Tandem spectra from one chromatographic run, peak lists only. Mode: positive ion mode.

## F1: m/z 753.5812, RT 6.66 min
(184.073,2.0);(570.519,17.8);(694.510,30.3);(731.606,1.9);(742.569,1.0);(751.152,1.0);(753.582,100.0)

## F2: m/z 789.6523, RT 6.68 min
(184.073,39.6);(606.492,3.3);(730.481,15.2);(731.601,100.0);(772.580,7.0);(784.579,5.2)

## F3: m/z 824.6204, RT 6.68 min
(184.073,18.8);(766.571,100.0)

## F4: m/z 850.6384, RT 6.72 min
(184.073,13.2);(792.587,100.0);(850.635,20.6)

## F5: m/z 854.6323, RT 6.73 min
(184.073,11.2);(795.603,2.1);(796.584,100.0);(854.637,21.5)

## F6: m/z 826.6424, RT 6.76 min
(184.073,14.2);(768.585,100.0)

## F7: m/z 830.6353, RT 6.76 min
(184.072,22.0);(185.075,2.3);(647.495,6.7);(771.488,5.6);(772.578,100.0)

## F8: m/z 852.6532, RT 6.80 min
(184.073,12.9);(794.603,100.0);(852.651,12.5)

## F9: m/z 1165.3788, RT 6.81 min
(184.074,10.4);(734.567,6.0);(735.562,2.6);(760.581,100.0);(761.582,18.1);(762.584,5.8);(768.577,3.5);(768.604,3.2);(794.601,5.0);(808.575,2.2);(809.578,4.7);(810.596,42.8);(811.596,2.9);(834.592,2.8);(834.618,2.4);(835.614,4.0);(836.600,2.1)

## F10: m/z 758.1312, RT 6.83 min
(125.000,2.4);(184.074,100.0);(185.077,4.8)

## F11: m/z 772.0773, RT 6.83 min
(124.999,2.4);(184.073,100.0);(185.076,8.6);(599.503,3.4);(723.487,4.8);(724.497,4.5);(760.581,32.9);(761.585,32.0);(762.592,2.6);(772.069,5.3)

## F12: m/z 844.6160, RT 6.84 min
(184.073,27.1);(786.596,100.0);(834.600,12.4);(835.596,25.1);(836.600,25.1);(837.608,9.8);(844.619,75.6)

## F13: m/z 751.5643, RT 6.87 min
(203.180,6.1);(269.227,3.7);(270.230,3.0);(292.299,4.1);(293.301,3.2);(361.273,91.4);(362.276,100.0);(364.260,7.3);(365.264,6.5);(387.288,16.1);(388.291,21.8);(390.275,62.7);(391.279,53.8);(484.281,7.4);(485.284,10.8);(609.520,5.4);(610.524,85.1);(733.532,10.7)

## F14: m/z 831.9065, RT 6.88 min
(184.073,46.1);(185.076,3.6);(649.510,3.1);(773.505,3.4);(810.594,100.0);(811.598,97.5);(812.597,12.5)

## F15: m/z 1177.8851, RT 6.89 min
(184.073,32.7);(758.574,6.6);(760.582,100.0);(761.586,35.2);(762.587,5.7);(783.577,13.0);(784.567,7.7);(785.588,12.7);(786.592,74.3);(787.594,14.6);(808.570,8.7);(809.582,7.2);(810.600,81.1);(811.599,26.9);(812.609,6.2);(833.579,7.8);(834.595,48.9);(835.600,7.2)

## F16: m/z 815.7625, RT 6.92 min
(184.072,73.7);(185.076,12.7);(186.078,14.3);(187.081,6.4);(188.083,2.3);(463.327,16.6);(506.363,3.0);(524.365,8.6);(524.389,2.3);(627.549,3.2);(786.592,47.3);(787.615,2.8);(797.642,4.4);(810.595,100.0);(811.574,2.3);(811.600,7.1)

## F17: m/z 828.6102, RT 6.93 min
(125.001,0.6);(184.073,19.1);(769.486,0.6);(770.603,11.4);(786.599,1.2);(810.576,1.0);(810.613,1.7);(811.590,2.1);(811.636,1.0);(812.591,1.6);(825.941,0.8);(828.606,100.0)

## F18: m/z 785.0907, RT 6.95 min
(125.001,2.5);(184.073,100.0);(185.077,9.6);(760.582,6.3);(761.582,3.5);(782.567,6.8);(783.572,4.9);(785.084,2.1)

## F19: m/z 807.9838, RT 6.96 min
(184.073,46.1);(185.076,4.4);(625.512,3.3);(749.505,4.1);(786.596,90.1);(787.600,100.0);(788.602,25.3)

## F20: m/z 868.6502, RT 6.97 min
(184.073,11.7);(810.596,100.0);(868.646,15.6)

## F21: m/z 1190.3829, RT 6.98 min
(184.072,8.7);(625.516,3.2);(749.502,7.6);(760.579,6.1);(774.596,6.9);(784.567,2.6);(786.596,94.8);(787.604,14.4);(788.597,2.1);(808.578,100.0);(809.584,10.7);(810.595,16.1);(811.598,4.8);(834.607,2.2);(1190.378,26.2)

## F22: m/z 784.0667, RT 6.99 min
(125.000,2.5);(184.073,100.0);(185.075,3.0);(762.578,2.4);(781.554,2.6);(782.551,3.9)

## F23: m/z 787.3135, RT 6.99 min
(86.098,4.1);(125.000,9.1);(184.073,100.0);(184.962,3.5);(185.076,31.6);(524.369,3.1);(525.374,3.2);(785.071,14.7)

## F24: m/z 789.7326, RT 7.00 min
(125.000,3.1);(184.073,100.0);(185.076,50.4);(186.078,37.5);(187.081,4.9);(787.074,6.2);(787.601,3.3)

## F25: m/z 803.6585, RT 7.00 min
(184.072,31.4);(388.285,0.7);(451.326,1.7);(465.345,1.1);(745.594,2.2);(745.624,1.1);(785.654,3.3);(786.593,19.9);(787.592,2.2);(801.093,0.8);(803.657,100.0)

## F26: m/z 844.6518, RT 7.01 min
(184.073,12.7);(786.595,100.0);(844.647,14.6)

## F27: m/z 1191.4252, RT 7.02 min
(184.073,7.3);(786.596,100.0);(787.596,17.0);(788.602,3.4);(808.576,10.1);(809.582,9.9);(810.595,52.1);(811.598,5.6)

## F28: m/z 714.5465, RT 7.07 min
(280.299,2.4);(293.284,2.5);(337.273,45.0);(378.279,22.1);(441.317,2.8);(460.283,2.6);(551.494,3.1);(551.514,1.4);(573.521,12.7);(696.533,1.4);(714.539,100.0)

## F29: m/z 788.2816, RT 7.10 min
(125.000,3.9);(184.074,100.0);(185.077,32.3);(186.078,10.6);(786.072,4.7)

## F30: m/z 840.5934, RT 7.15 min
(184.072,43.1);(185.076,8.5);(186.077,6.0);(655.559,5.7);(657.513,5.0);(781.506,23.9);(782.575,100.0);(812.610,2.9);(813.605,2.4);(837.892,2.8)

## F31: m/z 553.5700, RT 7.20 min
(252.269,8.9);(253.273,8.2);(264.269,73.4);(265.273,75.3);(282.280,12.4);(283.283,12.8);(505.516,6.8);(517.517,21.4);(535.526,100.0)

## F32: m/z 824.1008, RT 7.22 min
(125.000,2.6);(184.074,100.0);(185.077,7.0);(651.528,9.0);(652.534,6.1);(775.515,10.9);(776.531,11.1);(794.608,2.6);(812.611,78.0);(813.619,63.4);(814.628,4.7);(818.611,2.9);(824.106,20.1)

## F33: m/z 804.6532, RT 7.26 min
(184.073,13.9);(746.603,100.0);(804.655,15.9)

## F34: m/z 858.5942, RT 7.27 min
(184.073,12.9);(675.529,7.1);(799.524,8.6);(800.616,100.0);(858.593,93.3)

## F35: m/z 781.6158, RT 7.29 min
(184.073,1.4);(598.550,15.9);(640.565,1.1);(722.543,27.5);(781.614,100.0)

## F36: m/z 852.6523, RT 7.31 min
(184.073,11.0);(794.603,100.0);(852.647,25.0)

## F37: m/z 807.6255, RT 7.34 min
(184.073,4.4);(579.536,0.7);(624.565,14.9);(720.551,0.6);(748.557,24.2);(749.611,1.3);(785.662,1.2);(807.629,100.0)

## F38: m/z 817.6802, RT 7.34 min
(184.073,30.9);(465.343,5.4);(758.573,2.6);(759.632,100.0);(817.668,85.2)

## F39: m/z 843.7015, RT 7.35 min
(184.073,19.8);(785.649,100.0);(843.700,17.6)

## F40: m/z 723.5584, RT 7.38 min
(579.529,5.7);(580.536,24.0);(581.540,20.4);(582.541,100.0);(723.558,75.9)

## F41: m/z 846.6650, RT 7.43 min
(184.073,11.0);(788.611,100.0);(846.660,15.8)

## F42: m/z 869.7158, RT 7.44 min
(184.073,17.9);(811.575,2.6);(811.664,100.0);(869.715,14.3)

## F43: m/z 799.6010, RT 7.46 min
(184.073,100.0);(185.076,10.0);(186.077,3.7);(627.527,4.1);(658.578,7.4);(751.513,6.9);(781.640,2.8);(787.639,2.8);(788.613,46.5);(789.614,4.8)

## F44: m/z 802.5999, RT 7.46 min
(184.073,74.4);(185.076,11.6);(186.078,4.8);(385.272,9.6);(418.302,7.4);(639.589,3.4);(661.557,5.7);(744.584,100.0);(749.448,3.0);(759.516,4.4);(759.541,5.5);(788.591,3.6);(788.630,4.5);(789.608,3.1);(790.621,4.2);(792.542,3.1);(796.605,5.2);(799.654,2.7)

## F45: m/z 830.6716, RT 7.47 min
(184.073,13.2);(772.617,100.0);(830.660,26.4)

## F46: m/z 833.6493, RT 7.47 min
(184.073,1.2);(650.579,14.0);(774.573,22.9);(775.608,3.7);(833.645,100.0)

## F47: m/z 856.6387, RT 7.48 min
(184.072,14.5);(797.627,1.6);(798.626,26.5);(853.886,0.6);(856.638,100.0)

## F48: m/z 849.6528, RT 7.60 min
(184.073,13.4);(185.076,1.7);(790.617,3.1);(791.622,18.6);(849.653,100.0)

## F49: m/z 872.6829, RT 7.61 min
(184.073,10.2);(814.628,100.0);(872.678,20.3)

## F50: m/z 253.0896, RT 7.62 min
(59.064,38.9);(88.939,2.6);(116.969,64.1);(134.981,5.2);(152.991,2.7);(195.037,100.0);(253.092,9.6)

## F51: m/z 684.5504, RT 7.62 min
(135.123,2.1);(149.132,3.1);(159.118,2.4);(197.128,2.5);(203.179,2.6);(283.243,2.5);(293.230,8.5);(311.239,16.1);(313.259,2.1);(337.276,2.7);(339.289,93.7);(341.019,2.2);(361.268,2.8);(385.276,14.9);(439.350,2.5);(649.513,39.9);(667.528,37.7);(684.549,100.0)

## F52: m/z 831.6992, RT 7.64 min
(184.074,39.2);(773.646,100.0);(831.689,98.4)

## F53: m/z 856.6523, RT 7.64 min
(184.074,14.2);(796.629,2.1);(798.633,100.0);(856.646,49.3)

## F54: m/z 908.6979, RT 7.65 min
(184.073,8.1);(185.080,2.2);(810.601,2.1);(822.687,2.2);(823.636,3.7);(849.650,12.5);(850.654,100.0);(908.695,13.8)

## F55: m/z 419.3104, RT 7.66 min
(71.088,2.3);(86.098,1.8);(136.927,2.0);(149.023,7.9);(162.947,16.2);(184.079,3.0);(222.016,3.3);(250.252,2.0);(262.256,8.2);(293.170,1.9);(314.984,3.6);(314.994,2.2);(345.209,2.6);(384.303,2.2);(404.309,2.2);(410.303,16.5);(410.803,9.3);(419.310,100.0)

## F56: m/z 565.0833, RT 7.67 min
(116.968,2.3);(159.012,3.0);(195.036,23.1);(268.943,2.1);(294.999,2.3);(311.002,4.2);(329.002,5.8);(329.021,2.4);(353.052,2.3);(371.052,100.0);(565.085,10.0)

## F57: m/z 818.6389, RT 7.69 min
(184.073,16.4);(759.533,6.1);(760.580,100.0);(814.622,2.2);(818.630,93.9)

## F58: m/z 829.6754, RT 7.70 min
(184.073,18.1);(185.076,0.6);(631.620,1.1);(648.621,0.9);(649.630,10.1);(666.636,3.5);(667.639,18.5);(771.604,6.6);(811.677,2.2);(821.635,0.6);(821.658,1.0);(822.654,1.9);(826.988,0.5);(829.674,100.0)

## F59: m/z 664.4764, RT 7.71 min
(383.141,5.4);(384.145,4.5);(439.201,12.4);(440.205,16.9);(495.265,34.1);(496.266,82.2);(551.329,20.1);(552.331,81.3);(607.393,12.6);(608.393,100.0)

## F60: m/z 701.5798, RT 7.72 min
(59.063,22.1);(184.074,3.8);(340.290,1.1);(439.186,2.6);(439.205,5.7);(495.268,16.3);(495.294,1.1);(551.320,12.1);(551.345,2.4);(603.532,2.0);(607.382,6.6);(607.403,3.5);(663.441,2.7);(701.576,100.0)

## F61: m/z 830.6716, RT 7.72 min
(184.073,18.5);(668.642,5.1);(772.618,100.0);(830.673,63.6)

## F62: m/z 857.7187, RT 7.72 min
(184.074,17.8);(195.036,10.0);(799.664,100.0);(857.712,16.5)

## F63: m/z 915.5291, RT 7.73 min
(59.063,3.3);(195.035,10.7);(253.090,30.9);(721.503,100.0);(857.484,5.2);(915.535,7.7)

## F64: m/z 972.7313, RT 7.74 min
(264.268,14.7);(612.603,10.7);(630.614,82.3);(648.632,10.1);(792.662,4.6);(912.643,3.4);(914.670,2.0);(954.718,87.8);(972.721,100.0)

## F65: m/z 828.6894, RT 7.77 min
(184.073,43.6);(185.080,3.6);(264.268,3.1);(265.271,2.6);(300.288,2.7);(318.293,2.8);(630.613,12.0);(648.626,53.5);(666.635,100.0);(768.518,14.5);(769.606,2.3);(770.602,78.0);(776.587,2.7);(810.669,41.7);(820.687,3.9);(821.655,15.5);(825.650,2.8);(825.977,2.3)

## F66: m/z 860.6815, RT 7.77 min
(184.074,11.3);(802.628,100.0);(835.666,2.4)

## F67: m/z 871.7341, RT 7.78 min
(184.074,18.0);(813.678,100.0);(871.732,12.7)

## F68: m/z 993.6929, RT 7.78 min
(184.073,14.1);(799.664,100.0);(830.514,2.3);(933.627,15.3);(993.679,32.5)

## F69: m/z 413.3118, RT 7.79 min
(118.923,3.4);(146.872,2.7);(148.887,2.5);(162.947,15.3);(180.953,1.6);(222.017,3.1);(232.982,14.6);(240.035,2.8);(250.992,4.8);(264.273,10.6);(293.004,13.5);(294.191,2.1);(311.021,3.5);(353.038,5.1);(378.304,2.3);(404.307,24.3);(404.806,4.8);(413.312,100.0)

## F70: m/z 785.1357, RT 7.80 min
(125.003,2.8);(184.073,100.0);(185.078,2.5);(504.342,2.0);(631.617,2.3);(767.633,3.7)

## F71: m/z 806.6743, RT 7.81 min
(184.073,21.1);(385.274,2.0);(386.278,2.8);(387.282,2.2);(665.584,5.2);(748.616,100.0);(777.099,2.2)

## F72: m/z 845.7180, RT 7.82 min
(184.074,20.1);(787.665,100.0);(845.719,13.1)

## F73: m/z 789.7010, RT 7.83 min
(125.000,2.4);(184.073,100.0);(185.076,31.7);(186.078,11.5);(771.659,6.9);(787.133,3.3)

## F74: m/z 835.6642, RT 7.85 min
(652.596,12.7);(776.589,23.4);(777.641,0.5);(832.974,0.6);(835.661,100.0)

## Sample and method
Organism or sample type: Homo sapiens
Method: positive mode QTOF
Clinical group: bipolar disorder (type I)
Material: fasted plasma
Study: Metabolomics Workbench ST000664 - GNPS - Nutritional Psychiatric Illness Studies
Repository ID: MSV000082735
